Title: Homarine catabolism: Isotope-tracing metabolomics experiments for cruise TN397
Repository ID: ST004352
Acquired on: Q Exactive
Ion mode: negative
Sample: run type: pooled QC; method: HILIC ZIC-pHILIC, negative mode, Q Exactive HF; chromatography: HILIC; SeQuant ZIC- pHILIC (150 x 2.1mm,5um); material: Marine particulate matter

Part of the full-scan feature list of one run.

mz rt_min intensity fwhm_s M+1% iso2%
141.0296 13.00 7.7e4 9 - -
96.0192 13.00 7.7e4 36 - -
109.0032 13.00 6.8e4 8 - -
239.1056 13.00 6.7e4 35 - -
141.0660 13.00 6.3e4 26 - -
162.0301 13.00 6.0e4 34 - -
174.0414 13.00 5.7e4 8 - -
201.0890 13.00 5.4e4 37 - -
203.0570 13.00 5.2e4 12 - -
149.0712 13.00 4.6e4 6 - -
98.9728 13.00 4.4e4 41 - -
227.1048 13.00 4.2e4 12 - -
175.0619 13.02 4.1e5 30 - -
186.0779 13.02 3.5e5 37 - -
89.0133 13.02 2.9e5 27 - -
173.0826 13.02 2.7e5 26 - -
187.0620 13.02 2.2e5 38 - -
119.0241 13.02 2.1e5 30 - -
133.0398 13.02 2.0e5 31 - -
202.0731 13.02 1.7e5 26 - -
119.0604 13.02 1.5e5 30 - -
210.0783 13.02 1.2e5 22 - -
156.0559 13.02 1.2e5 30 - -
341.1092 13.02 1.1e5 12 - -
115.0291 13.02 1.0e5 19 - -
200.0938 13.02 9.9e4 37 - -
172.0509 13.02 7.3e4 24 - -
199.0621 13.02 7.0e4 10 - -
188.0937 13.02 7.0e4 29 - -
108.0322 13.02 6.4e4 14 - -
93.0196 13.02 5.8e4 33 - -
241.0844 13.02 5.8e4 18 - -
229.0843 13.02 5.7e4 15 - -
190.0729 13.04 1.7e5 34 - -
164.0822 13.04 1.3e5 41 - -
185.0827 13.04 1.2e5 32 - -
176.0824 13.04 7.6e4 30 - -
170.0465 13.04 6.3e4 53 - -
112.0505 13.04 5.9e4 20 - -
194.9055 13.04 5.1e4 5 - -
61.0086 13.04 4.9e4 21 - -
153.0297 13.04 4.8e4 18 - -
112.0141 13.05 5.4e4 31 - -
61.0033 13.07 1.2e5 12 - -
100.9981 13.07 6.7e4 18 - -
157.0512 13.08 5.6e5 41 12 -
162.0665 13.08 3.9e5 41 - -
149.0460 13.08 3.5e5 37 - -
177.0398 13.08 3.3e5 11 - -
67.0289 13.08 3.3e5 43 - -
111.0189 13.08 3.1e5 44 - -
189.0777 13.08 3.0e5 37 - -
146.0715 13.08 2.9e5 26 - -
134.0714 13.08 2.3e5 42 - -
94.0287 13.08 2.1e5 25 - -
173.0462 13.08 2.0e5 37 - -
87.0076 13.08 1.8e5 184 - -
137.0459 13.08 1.2e5 26 - -
228.0889 13.08 1.1e5 14 - -
415.1462 13.08 1.0e5 11 - -
191.0569 13.08 9.8e4 30 - -
100.0029 13.08 8.8e4 25 - -
230.1047 13.08 8.2e4 29 - -
211.0734 13.08 8.0e4 9 - -
135.0191 13.08 6.5e4 33 - -
226.0734 13.08 6.1e4 20 - -
61.0430 13.08 5.9e4 60 - -
168.0771 13.08 5.1e4 19 - -
118.0036 13.08 5.1e4 12 - -
99.0189 13.10 5.2e5 122 - -
69.0082 13.10 5.0e5 20 - -
147.0667 13.10 5.0e5 46 - -
121.0397 13.10 4.5e5 36 - -
138.0663 13.10 4.1e5 40 - -
98.0236 13.10 3.8e5 133 - -
96.0556 13.10 3.2e5 58 - -
84.0192 13.10 3.0e5 30 - -
161.0461 13.10 2.9e5 25 - -
198.0782 13.10 2.7e5 26 - -
113.0345 13.10 2.5e5 30 - -
146.0351 13.10 2.1e5 36 - -
94.0035 13.10 2.1e5 7 - -
135.0667 13.10 1.9e5 38 - -
104.0243 13.10 1.8e5 23 - -
139.0504 13.10 1.7e5 18 - -
100.0393 13.10 1.6e5 107 - -
79.0290 13.10 1.6e5 5 - -
150.0300 13.10 1.6e5 10 - -
72.9919 13.10 1.6e5 43 - -
174.0779 13.10 1.5e5 16 - -
164.0458 13.10 1.5e5 30 - -
161.0826 13.10 1.5e5 30 - -
72.0079 13.10 1.3e5 20 - -
162.0778 13.10 1.3e5 30 - -
80.0242 13.10 1.3e5 6 - -
225.0892 13.10 1.2e5 18 - -
115.0138 13.10 1.1e5 9 - -
203.0934 13.10 1.1e5 35 - -
132.0292 13.10 1.0e5 17 - -
178.0616 13.10 9.4e4 53 - -
158.0716 13.10 8.9e4 42 - -
176.0572 13.10 8.5e4 17 - -
205.0728 13.10 8.5e4 18 - -
85.0396 13.10 8.4e4 39 - -
243.0999 13.10 8.3e4 17 - -
199.0734 13.10 8.1e4 12 - -
61.0366 13.10 8.1e4 18 - -
132.0194 13.10 8.1e4 54 - -
97.0032 13.10 8.0e4 21 - -
158.0351 13.10 7.9e4 17 - -
125.0710 13.10 7.5e4 46 - -
116.0343 13.10 7.3e4 33 - -
149.0825 13.10 7.2e4 31 - -
119.0478 13.10 6.6e4 16 - -
167.0568 13.10 6.5e4 25 - -
176.0459 13.10 5.9e4 44 - -
255.1001 13.10 5.7e4 16 - -
215.0935 13.10 5.6e4 6 - -
168.0408 13.10 5.0e4 15 - -
112.0029 13.10 4.2e4 6 - -
61.0269 13.11 9.8e4 43 - -
116.9275 13.13 1.3e5 61 - -
159.0299 13.13 1.1e5 14 - -
201.0778 13.13 9.7e4 37 - -
148.0620 13.13 9.5e4 33 - -
93.0447 13.13 8.9e4 30 - -
84.0443 13.13 7.8e4 42 - -
92.0130 13.13 5.7e4 34 - -
149.0348 13.13 5.2e4 19 - -
178.0728 13.13 4.3e4 33 - -
160.0509 13.14 2.2e5 26 - -
61.0074 13.14 5.8e4 40 - -
103.0290 13.14 5.4e4 9 - -
182.0466 13.14 5.0e4 18 - -
61.0097 13.14 4.8e4 8 - -
80.0107 13.14 4.5e4 36 - -
93.0276 13.19 9.0e4 27 - -
96.0444 13.19 6.9e4 38 - -
229.0843 13.19 6.6e4 9 - -
83.0320 13.19 5.9e4 10 - -
192.0775 13.19 4.9e4 15 - -
141.0661 13.20 4.4e4 6 - -
83.9930 13.22 5.0e4 21 - -
61.0040 13.24 9.3e4 17 - -
107.0240 13.25 4.5e5 18 - -
107.0369 13.25 1.2e5 8 - -
143.0354 13.25 9.1e4 36 - -
241.0844 13.25 6.1e4 8 - -
96.0317 13.25 5.0e4 7 - -
122.0238 13.27 4.6e4 9 - -
194.9056 13.28 5.1e4 8 - -
157.0114 13.28 4.8e4 12 - -
122.0349 13.31 4.2e5 4 - -
61.0042 13.33 6.4e4 9 - -
169.0976 13.34 4.3e4 9 - -
132.9833 13.36 4.4e5 66 - -
214.0802 13.36 6.3e4 32 - -
97.9720 13.36 4.8e4 17 - -
61.0174 13.37 3.8e5 16 - -
89.0232 13.37 1.7e5 41 - -
191.9751 13.37 5.4e4 48 - -
181.0136 13.37 4.4e4 8 - -
121.0286 13.39 2.3e5 17 - -
133.9842 13.39 1.3e5 66 - -
82.0480 13.39 5.3e4 12 - -
149.0824 13.39 4.4e4 15 - -
256.9467 13.39 4.3e4 12 - -
113.0233 13.40 5.4e4 23 - -
61.0096 13.44 4.5e4 9 - -
61.0036 13.47 1.5e5 13 - -
134.9809 13.47 1.4e5 69 - -
123.0302 13.47 6.7e4 8 - -
119.0433 13.47 6.0e4 7 - -
241.0843 13.47 5.7e4 11 - -
168.0770 13.47 5.5e4 21 - -
158.0352 13.47 5.3e4 9 - -
158.9556 13.47 5.1e4 6 - -
137.0711 13.47 4.8e4 7 - -
68.0242 13.48 5.3e4 17 - -
103.0025 13.50 4.4e5 6 - -
141.0296 13.50 5.2e4 16 - -
199.0734 13.50 4.4e4 24 - -
218.1046 13.50 4.2e4 16 - -
122.0349 13.51 5.5e5 14 7 -
115.0026 13.51 1.4e5 18 - -
107.0368 13.51 1.1e5 12 - -
154.0614 13.51 9.9e4 15 - -
169.0512 13.51 7.8e4 25 - -
243.0999 13.51 7.5e4 6 - -
182.0465 13.51 6.0e4 7 - -
96.0444 13.51 5.4e4 6 - -
227.0876 13.51 5.3e4 14 - -
61.2216 13.51 5.3e4 18 - -
165.0409 13.51 5.2e4 40 - -
108.0444 13.51 5.1e4 8 - -
118.0036 13.51 5.1e4 11 - -
93.0195 13.51 4.6e4 6 - -
158.0545 13.51 4.5e4 9 - -
185.0461 13.51 4.3e4 7 - -
157.0114 13.53 5.6e4 25 - -
